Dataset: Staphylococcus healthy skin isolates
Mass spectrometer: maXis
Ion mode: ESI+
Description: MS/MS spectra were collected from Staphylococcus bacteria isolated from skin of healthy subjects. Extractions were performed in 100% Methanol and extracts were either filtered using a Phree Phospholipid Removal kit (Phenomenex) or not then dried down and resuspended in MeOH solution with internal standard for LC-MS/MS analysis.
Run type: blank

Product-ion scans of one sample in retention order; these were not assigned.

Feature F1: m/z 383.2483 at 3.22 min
115.0722 46
130.0476 99
147.0766 89
169.1232 67
169.1398 55
185.1340 51
185.1642 225
195.1501 63
197.1335 94
206.0554 65
211.1409 67
213.1132 47
213.1339 45
213.1590 273
214.1651 54
226.1154 55
227.0908 115
227.1083 155
228.1056 101
230.0404 47
244.1311 999
245.1283 88
246.1654 56
252.1323 77
268.1402 44
281.2165 69
284.1318 80
308.2382 88
314.1899 57
321.8796 58
326.2545 67
327.2458 45
335.1674 57
345.0204 50
371.3301 45
381.1349 66

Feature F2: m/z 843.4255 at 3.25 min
155.0791 104
187.1078 200
205.1237 126
229.1515 104
230.0915 119
244.0836 117
251.1433 119
308.1571 209
340.1696 124
353.1476 126
355.1631 107
371.2039 113
388.1779 147
402.0984 102
407.2439 160
416.1721 96
437.2179 113
515.2723 121
527.3017 102
534.2141 128
570.2570 96
572.2762 111
572.3448 96
580.1794 102
584.2350 160
603.3226 151
605.2634 98
647.2895 113
648.2963 130
673.2620 98
689.4261 115
699.2822 117
744.1179 109
744.2736 100
744.3559 305
843.4190 999

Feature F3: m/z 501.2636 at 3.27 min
91.0550 101
116.0739 236
173.1250 134
174.1254 78
183.1523 176
186.0867 76
188.1461 95
199.0963 73
201.0946 83
204.1421 151
211.1394 78
213.0873 127
215.0995 86
215.1397 160
217.1183 79
230.0601 103
230.1123 999
231.0544 73
233.0672 104
233.1310 98
250.1126 92
253.1133 98
308.1975 75
332.1785 83
341.1693 75
359.1055 73
365.2025 78
376.2300 81
392.1661 107
397.1160 79
399.1828 92
408.1891 149
444.1586 100
444.2468 100
452.2471 98
456.1941 98

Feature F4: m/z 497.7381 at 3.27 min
115.9754 30
116.0708 999
117.0754 46
130.0635 28
136.0748 127
137.0855 47
173.1133 28
185.0573 30
190.1001 30
222.0855 29
230.0736 95
230.1134 181
233.1254 36
233.1698 28
244.0965 38
248.1019 38
249.1178 32
254.1545 37
261.1221 90
279.1374 30
280.1312 41
281.0920 36
294.1075 28
324.0955 32
341.1303 28
342.1033 39
358.1305 91
359.1258 37
376.1888 140
384.2178 27
389.2230 33
440.2067 32
487.1680 27
489.2743 37
490.1990 27
490.2694 31

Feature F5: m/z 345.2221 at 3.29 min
84.0843 135
95.0533 104
110.0713 517
116.0716 447
117.0709 98
138.0720 143
147.0854 98
160.9706 118
163.0800 98
166.0543 98
178.1398 102
183.1518 112
197.0928 110
199.0397 82
204.1379 90
211.1393 110
212.1010 94
223.1191 88
223.1516 347
225.0673 86
229.0971 94
229.1539 799
230.1486 61
234.0969 55
248.0735 71
249.0910 110
251.1504 999
261.1035 78
279.1399 104
311.1819 120
314.2052 116
323.0569 102
326.1677 84
336.2447 80
338.0373 61
343.1985 100

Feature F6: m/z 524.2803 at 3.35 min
171.1460 430
181.0920 47
199.1432 999
200.1487 149
214.1403 61
217.1424 68
245.0126 43
245.1146 860
246.1147 72
246.1326 63
266.1036 57
284.1291 59
296.1947 61
342.1833 100
373.1634 52
373.1920 47
376.6843 42
398.2024 45
414.2229 98
425.1021 47
425.2087 466
425.7143 181
426.2119 148
427.2755 91
455.2813 49
456.2265 45
456.2618 45
472.2466 50
472.2912 58
480.2587 45
482.2652 46
486.2849 68
508.2349 122
508.2708 59
524.2846 76

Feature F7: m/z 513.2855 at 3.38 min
84.0473 25
101.0705 36
171.1490 162
181.0975 24
195.1099 37
199.1418 244
200.1434 54
217.1312 101
227.1064 38
233.1631 23
245.1135 999
246.1174 229
247.1191 20
261.1684 29
330.2215 22
342.1743 89
343.1754 26
358.2181 33
374.1721 22
414.2088 23
414.7125 29
427.2610 36
428.2580 28
455.2642 75
456.2394 25
456.2672 24
472.2888 43

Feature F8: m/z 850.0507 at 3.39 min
184.1092 75
225.9300 55
228.1227 64
232.1329 48
235.1309 47
245.9375 84
248.9033 70
249.0956 56
252.1270 46
264.0499 57
321.7705 48
327.1689 51
330.1958 55
374.8147 50
379.0291 50
391.1704 48
430.1369 51
451.9567 47
452.9747 58
463.0685 49
481.2652 47
505.2271 62
523.9535 48
538.2561 53
543.9590 65
563.9637 108
584.0061 51
622.6902 59
645.3183 47
675.9705 125
807.9164 95
807.9933 999
809.0012 197
810.0062 80
847.9077 50
850.0432 268

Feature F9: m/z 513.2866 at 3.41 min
103.0762 111
116.0672 71
118.0902 79
126.0583 77
148.0588 97
167.1245 141
171.1460 131
177.0992 71
195.1170 129
199.1461 516
208.1016 78
211.1449 75
217.1343 175
229.1544 275
242.1454 142
244.0521 90
245.0403 74
245.1145 999
246.1083 230
261.1581 99
262.0994 101
273.0593 74
280.2037 73
285.1195 77
341.1973 73
342.1837 198
345.1863 123
358.2193 85
374.1577 92
425.2145 93
427.2780 108
440.2612 77
455.2684 114
456.2129 103
456.2794 75
472.2598 142

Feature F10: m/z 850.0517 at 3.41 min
139.0530 68
170.1347 72
173.1141 64
215.1396 84
221.9520 88
229.1616 77
245.1186 75
250.9462 69
265.1110 70
276.9693 78
299.9318 94
319.9332 128
344.1142 64
389.9887 64
404.9331 80
409.9473 62
444.9901 69
451.9618 64
479.8975 64
507.2579 62
533.1208 70
538.2767 65
543.9407 112
543.9739 72
563.9648 132
583.9690 72
590.7552 80
656.3638 76
675.9731 229
676.9756 104
806.2560 85
807.8861 141
807.9927 999
809.0005 362
810.0042 141
850.0539 642

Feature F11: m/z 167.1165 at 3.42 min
84.9646 406
121.1000 390
125.9723 365
125.9893 503
139.1202 333
144.0027 999
149.0727 422
149.1112 374

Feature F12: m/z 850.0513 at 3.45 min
174.0509 64
229.1095 55
229.9251 55
230.1013 56
243.1186 66
244.1372 57
245.9325 60
251.9925 66
256.9689 56
318.9024 63
319.9208 73
320.9029 67
323.2149 61
324.9233 108
338.1092 61
339.8893 56
342.1747 60
348.1872 67
359.9440 97
370.9724 55
374.6796 59
407.9426 66
418.0032 73
441.9794 72
452.1779 100
472.9579 92
527.2825 69
543.9622 94
653.9109 63
655.9755 81
675.9933 87
677.0049 65
808.0046 999
808.9929 110
809.9948 68
850.0577 387

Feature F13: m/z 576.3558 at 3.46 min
116.0648 354
159.1088 122
175.0861 150
185.1231 130
185.1665 362
189.1147 130
193.0942 150
201.1094 130
203.0984 181
211.1511 130
213.1599 243
229.1580 999
230.1505 161
244.1346 130
254.1573 232
261.0779 108
268.1669 144
291.1238 127
309.1749 133
326.1906 144
327.2410 113
328.2266 260
335.0206 105
336.2064 108
345.0525 116
352.8820 125
353.2400 119
393.2044 122
393.2374 105
410.2927 139
413.2341 105
451.2572 122
454.7540 127
487.2623 122
569.3567 102
574.7985 153

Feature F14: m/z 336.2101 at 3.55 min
86.0989 369
87.1010 315
98.0595 135
120.0797 999
132.1016 598
132.1345 70
167.1166 124
171.1305 283
171.1497 253
182.1172 105
195.1109 170
197.1410 86
199.1416 447
200.1236 148
200.1486 110
213.1285 215
217.1257 253
227.0999 140
253.2066 180
263.1396 218
278.9102 145
279.1680 288
280.1736 89
284.1429 92
290.1233 215
294.1362 137
294.1649 105
296.0789 102
296.1962 170
314.1913 334
315.0654 388
315.1910 102

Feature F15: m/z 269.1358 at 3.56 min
137.1159 139
211.1427 300
227.0943 240
265.0020 124
269.1344 999

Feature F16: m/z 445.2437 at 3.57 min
86.0968 46
120.0611 42
136.0764 279
155.0815 105
173.1287 42
200.2558 47
217.1287 239
218.1374 85
219.1232 42
229.1557 999
230.1583 97
235.1451 723
236.1465 150
245.0972 64
245.1308 259
252.1393 57
254.1480 45
263.0804 54
263.1410 763
264.1062 51
264.1485 202
269.1423 41
286.1765 227
287.1630 56
302.1533 56
314.1888 49
360.1904 111
365.1858 49
365.2222 65
371.1944 59
383.1613 43
383.2239 638
384.2252 107
399.1994 166
402.2012 54
445.2475 50

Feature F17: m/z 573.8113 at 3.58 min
118.0855 272
171.1491 537
199.0811 84
199.1444 999
200.1508 202
227.0983 141
229.1176 101
229.1531 161
230.1104 171
245.1067 129
245.1337 138
267.0953 83
296.1955 101
342.1859 116
344.1787 642
345.1813 155
346.1814 140
356.1631 100
366.1641 86
427.2074 89
455.2568 163
459.1761 88
472.2409 102
472.2614 115
472.2780 113
472.3087 84
473.2480 118
474.7396 269
475.2269 141
475.7451 139
480.2643 80
509.2471 124
562.8206 158
566.2784 88
567.2867 101
573.8088 235

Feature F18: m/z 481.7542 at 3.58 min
116.0722 70
120.0808 999
121.0856 208
143.1107 109
169.0938 127
169.1396 67
171.1143 308
172.0989 69
199.1066 112
201.1032 74
217.1326 379
223.1090 919
224.1106 170
227.1052 569
230.1449 74
237.1185 62
245.1327 245
246.1420 92
247.1266 120
271.1834 81
298.1821 76
322.1771 134
326.1687 215
327.1607 96
327.1950 98
328.1820 92
337.2390 82
370.7106 69
379.2216 86
387.2454 109
396.6813 62
397.2518 74
415.2098 76
415.2374 86
443.2236 64
455.2515 65

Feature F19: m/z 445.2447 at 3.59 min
136.0747 299
173.1257 117
217.0899 84
217.1279 141
229.1494 460
230.1507 117
233.0932 57
233.1327 56
234.1219 60
235.0967 75
235.1448 999
236.1556 191
245.0950 93
245.1301 114
252.1328 92
252.1749 72
254.1638 75
263.1421 838
264.1425 146
270.1545 130
284.1306 56
286.1425 110
286.1748 207
287.1005 62
302.1552 67
318.1354 75
360.1618 78
360.1962 102
383.1696 60
383.2288 431
384.2021 61
384.2274 121
385.2371 63
399.2055 196
408.1833 57
432.7599 56

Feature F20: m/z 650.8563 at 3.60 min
86.0946 54
133.0450 66
133.0631 95
162.1014 45
173.1299 99
183.1511 81
201.1186 220
202.1294 56
212.1110 44
217.1193 49
217.1382 57
230.1115 999
231.1202 62
240.0428 44
244.1258 98
245.0556 46
245.1168 64
252.1364 96
261.1218 44
297.1719 44
298.1626 63
300.1824 204
325.1415 54
326.1452 44
337.2199 209
366.2224 61
381.1292 46
430.2337 44
441.2453 67
463.2505 131
463.3046 61
464.2506 60
464.2824 53
496.2859 46
560.2828 66
594.3281 94

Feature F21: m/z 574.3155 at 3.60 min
86.0949 183
171.1524 441
184.0587 200
189.0949 221
197.0908 191
199.1439 999
200.1432 246
228.1173 275
229.1453 491
230.1080 291
231.1205 341
251.1432 283
309.1494 162
332.1188 212
340.1049 187
343.1835 225
344.1657 275
352.2069 283
358.2128 200
358.9531 166
375.1543 187
385.2347 154
386.2036 204
393.2061 225
412.1969 187
431.1948 162
455.2451 270
474.7260 279
476.2684 212
480.2511 183
494.2895 270
508.9989 270
518.1359 183
526.2548 246
540.2260 175
564.8122 237

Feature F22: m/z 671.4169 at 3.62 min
136.0637 117
174.1629 95
195.1234 125
199.1490 187
201.1258 91
212.1043 83
212.1351 121
213.1515 79
217.1367 257
229.1559 121
244.1388 78
245.1319 151
274.1205 108
275.1147 87
279.1745 83
326.1975 185
328.2364 79
345.6702 102
357.1911 87
360.1871 74
376.1849 102
376.2251 263
391.1895 93
397.0873 74
434.1577 81
452.1801 104
473.2066 89
473.2745 999
474.2734 836
476.2657 78
541.2442 129
594.3348 127
612.2695 87
616.2934 83
617.3341 123
671.4228 335

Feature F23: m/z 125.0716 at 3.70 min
84.9578 168
84.9753 43
125.0695 999

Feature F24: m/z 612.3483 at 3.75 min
118.0822 127
129.1025 83
198.1205 65
199.1120 290
199.1443 847
209.0954 84
227.0602 63
227.1070 354
229.1212 133
231.0866 77
245.1188 300
247.1214 74
253.1831 115
261.1516 74
292.1953 75
296.1809 86
298.2160 999
299.2069 138
304.1657 70
326.1729 89
342.1835 217
344.1315 98
344.1859 701
345.1844 183
346.1823 70
395.2604 70
396.1742 86
417.1541 69
427.2783 81
458.2349 71
472.2351 122
554.3215 79
556.3735 69
583.3056 118
583.3265 155
585.3195 72

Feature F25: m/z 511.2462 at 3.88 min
84.9549 82
198.8928 74
213.1585 74
227.0753 124
227.1172 826
228.1482 84
229.1582 341
244.1273 80
255.1129 999
256.1200 86
283.1131 714
284.1772 76
303.8652 44
326.8223 105
330.9592 112
344.2370 32
361.1233 108
380.1626 314
381.1546 44
435.2779 70
449.0572 164
465.2557 61
487.1967 65
493.2402 40

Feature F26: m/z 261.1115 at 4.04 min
219.1125 81
221.1006 137
243.0899 92
261.1129 999

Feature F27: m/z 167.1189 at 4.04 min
84.9597 999
120.0751 347
123.1170 520
139.9748 396
144.0034 479
149.0474 396
150.0600 767
162.0070 693

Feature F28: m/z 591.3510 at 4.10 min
191.0884 36
233.1344 114
234.1412 69
278.0981 21
278.1884 999
279.1917 219
324.1197 20

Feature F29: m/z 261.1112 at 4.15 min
197.8899 52
198.1194 62
202.1147 76
214.2141 67
245.0973 33
261.1082 999

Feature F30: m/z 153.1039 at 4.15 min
135.0941 242
136.1146 43
153.1022 999

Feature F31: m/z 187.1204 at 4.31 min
85.0679 151
135.9626 111
140.1398 92
153.0106 109
155.1084 144
163.0928 92
170.0568 104
171.0952 139
173.1146 50
181.9489 128
187.1235 999

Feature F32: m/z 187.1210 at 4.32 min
145.1108 146
146.0493 230
154.9944 171
165.1142 159
169.1142 190
187.1228 999

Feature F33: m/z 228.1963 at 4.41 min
93.0723 304
95.0841 641
105.0422 284
119.0744 405
133.1053 250
165.1549 446
175.1445 675
181.0952 999
182.1360 284
183.1073 398
193.1385 351
193.1612 601
211.1621 290
213.1487 351

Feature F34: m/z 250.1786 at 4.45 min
98.1097 484
110.0805 484
115.0859 636
115.1125 999

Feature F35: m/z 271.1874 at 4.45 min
117.0913 92
168.8309 18
177.0845 53
211.1080 57
211.1320 166
249.9561 79
266.9058 52
271.1897 999

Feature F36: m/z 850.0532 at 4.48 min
100.1163 44
173.9948 40
175.9870 44
183.1191 49
230.8845 34
236.9593 37
250.8950 44
254.9709 41
278.8512 39
317.9143 38
317.9302 37
318.9263 49
319.9297 114
320.8376 41
320.9161 35
324.9479 48
328.9785 36
329.0959 38
358.0140 34
456.9563 38
524.2114 40
543.9721 113
560.9673 45
563.9530 64
587.9734 52
655.9529 41
656.0016 47
675.9249 72
675.9705 43
695.9927 45
747.2624 55
808.0082 999
809.0156 223
810.0300 34
811.0096 41
850.0456 298

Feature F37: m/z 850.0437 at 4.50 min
155.9774 46
164.9370 46
206.9424 50
227.9337 67
234.9670 37
236.9704 43
238.8151 41
246.9155 56
254.9746 46
285.9493 42
297.9062 49
299.9545 60
320.9414 37
348.9701 59
349.9478 41
369.8624 70
411.1453 39
411.9395 58
429.9485 49
431.9442 44
438.9458 39
451.9386 50
471.9796 36
538.9999 57
543.9429 42
583.8975 47
583.9768 130
595.1967 51
675.9354 58
675.9842 80
690.8079 46
695.9923 75
808.0037 999
808.9822 151
809.9825 47
850.0315 317

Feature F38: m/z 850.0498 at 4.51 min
183.9545 84
227.9298 73
236.9560 136
245.9361 68
255.9857 81
259.9517 71
266.9335 101
317.9296 84
319.9489 137
328.9688 86
338.9753 68
388.9763 93
408.1812 81
409.8667 68
409.9325 88
433.9287 86
451.9644 106
452.9193 74
471.9649 88
482.0012 66
523.9473 88
543.9631 192
556.8588 68
563.9565 78
583.9542 112
655.9791 76
675.8908 121
675.9811 137
677.9919 89
771.3994 74
807.8444 93
807.9957 999
808.9890 265
809.9852 104
810.0309 175
850.0618 473

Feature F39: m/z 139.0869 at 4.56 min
109.0763 86
120.0428 26
121.0706 161
129.9845 53
139.0886 999

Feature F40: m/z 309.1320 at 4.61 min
197.1270 96
202.8715 82
209.0650 67
211.1285 71
237.1020 53
249.1799 36
250.1026 129
258.8659 70
267.1118 120
276.8746 82
288.9466 37
291.2091 68
307.1089 62
307.1787 37
309.1318 999
